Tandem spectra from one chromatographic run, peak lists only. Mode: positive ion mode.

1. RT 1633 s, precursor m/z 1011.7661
{727.4945 : 1, 729.5129 : 1, 1011.7657 : 100}

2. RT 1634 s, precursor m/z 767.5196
{226.9506 : 2, 283.2651 : 2, 309.2789 : 3, 767.5196 : 100}

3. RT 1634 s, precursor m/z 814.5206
{780.5276 : 100, 781.0291 : 97, 781.5310 : 47, 782.0314 : 15}

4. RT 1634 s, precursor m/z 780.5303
{309.2792 : 5, 310.2826 : 1, 778.5523 : 1, 780.5272 : 100}

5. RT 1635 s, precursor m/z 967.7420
{780.5282 : 3, 781.0308 : 3, 781.5348 : 1, 967.7414 : 100}

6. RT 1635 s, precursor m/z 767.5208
{90.9765 : 1, 226.9515 : 1, 283.2629 : 2, 309.2784 : 3, 362.9280 : 1, 767.5215 : 100}

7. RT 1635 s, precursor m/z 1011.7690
{1011.7673 : 100}

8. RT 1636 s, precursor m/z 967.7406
{780.5292 : 3, 781.0317 : 2, 781.5316 : 1, 967.7418 : 100}

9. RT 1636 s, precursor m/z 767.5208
{283.2634 : 3, 309.2783 : 2, 767.5201 : 100}

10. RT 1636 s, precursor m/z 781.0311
{309.2791 : 3, 310.2827 : 1, 725.5823 : 1, 781.0294 : 100}

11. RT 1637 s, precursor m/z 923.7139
{767.5219 : 4, 781.0320 : 4, 923.7156 : 100}

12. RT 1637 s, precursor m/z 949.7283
{780.5280 : 17, 781.0295 : 14, 781.5292 : 8, 949.7302 : 100}

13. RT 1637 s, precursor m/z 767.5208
{226.9523 : 1, 283.2641 : 2, 309.2797 : 3, 767.5198 : 100}

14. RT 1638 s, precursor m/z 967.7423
{780.5305 : 2, 781.0281 : 1, 967.7415 : 100}

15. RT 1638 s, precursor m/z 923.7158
{923.7148 : 100}

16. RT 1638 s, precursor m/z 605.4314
{90.9769 : 5, 129.9870 : 5, 226.9511 : 5, 265.9622 : 18, 605.4297 : 100}

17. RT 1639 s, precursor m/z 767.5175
{226.9506 : 1, 283.2632 : 2, 284.2660 : 1, 309.2788 : 2, 310.2824 : 1, 765.5452 : 1, 767.5186 : 100}

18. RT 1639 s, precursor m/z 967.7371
{780.5272 : 1, 781.0309 : 1, 965.7208 : 1, 967.7397 : 100}

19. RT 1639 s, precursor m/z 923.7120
{923.7140 : 100}

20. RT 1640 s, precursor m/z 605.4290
{90.9766 : 3, 129.9874 : 3, 226.9513 : 5, 265.9619 : 11, 605.4302 : 100}

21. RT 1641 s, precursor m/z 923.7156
{923.7146 : 100}

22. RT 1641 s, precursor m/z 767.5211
{283.2631 : 2, 309.2792 : 2, 765.5416 : 1, 767.5201 : 100}

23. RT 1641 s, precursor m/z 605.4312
{90.9763 : 4, 129.9877 : 3, 226.9509 : 4, 265.9623 : 11, 605.4298 : 100}

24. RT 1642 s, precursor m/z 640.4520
{605.4301 : 6, 605.9340 : 5, 606.4327 : 2, 640.4506 : 100}

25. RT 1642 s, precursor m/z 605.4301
{90.9770 : 1, 129.9872 : 1, 158.9638 : 1, 226.9513 : 2, 265.9626 : 4, 605.4304 : 100}

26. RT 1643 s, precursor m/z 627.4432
{70.0648 : 2, 90.9764 : 6, 158.9642 : 3, 216.9226 : 3, 218.9207 : 2, 226.9514 : 12, 294.9376 : 2, 352.8969 : 2, 354.8945 : 1, 420.8856 : 2, 627.4429 : 100}

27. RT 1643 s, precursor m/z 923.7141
{90.9765 : 23, 158.9634 : 7, 226.9512 : 16, 242.9252 : 4, 362.9257 : 6, 378.8976 : 5, 430.9145 : 4, 923.7128 : 100}

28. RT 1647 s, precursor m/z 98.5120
{55.9341 : 9, 57.9344 : 15, 59.9297 : 6, 68.9935 : 6, 72.9370 : 40, 74.9371 : 7, 77.9985 : 35, 78.9989 : 18, 81.9371 : 19, 82.9963 : 15, 83.9966 : 5, 87.0038 : 100, 88.0041 : 34, 89.0022 : 9, 96.0092 : 19, 97.0095 : 23}

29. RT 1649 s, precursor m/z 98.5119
{55.9343 : 8, 57.9343 : 6, 68.9936 : 6, 72.9368 : 40, 77.9986 : 31, 78.9988 : 5, 81.9372 : 20, 82.9963 : 13, 86.0059 : 5, 87.0038 : 100, 88.0041 : 16, 89.0014 : 7, 96.0095 : 22, 97.0097 : 19}

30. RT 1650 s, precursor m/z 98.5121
{55.9341 : 4, 68.9935 : 5, 72.9369 : 32, 77.9984 : 34, 78.9988 : 7, 81.9372 : 16, 82.9960 : 15, 86.0063 : 5, 87.0038 : 100, 88.0040 : 10, 96.0092 : 20, 97.0095 : 10}

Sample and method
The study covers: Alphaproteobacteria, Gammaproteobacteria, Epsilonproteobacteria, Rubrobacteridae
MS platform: maXis
This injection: method: C18 reversed phase, positive ESI, maXis QToF; extract: acetone extract of biomass; material: bacterial cells
Project: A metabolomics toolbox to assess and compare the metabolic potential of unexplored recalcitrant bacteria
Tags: recalcitrant bacteria, marine bacteria, soil bacteria, novel bacteria species
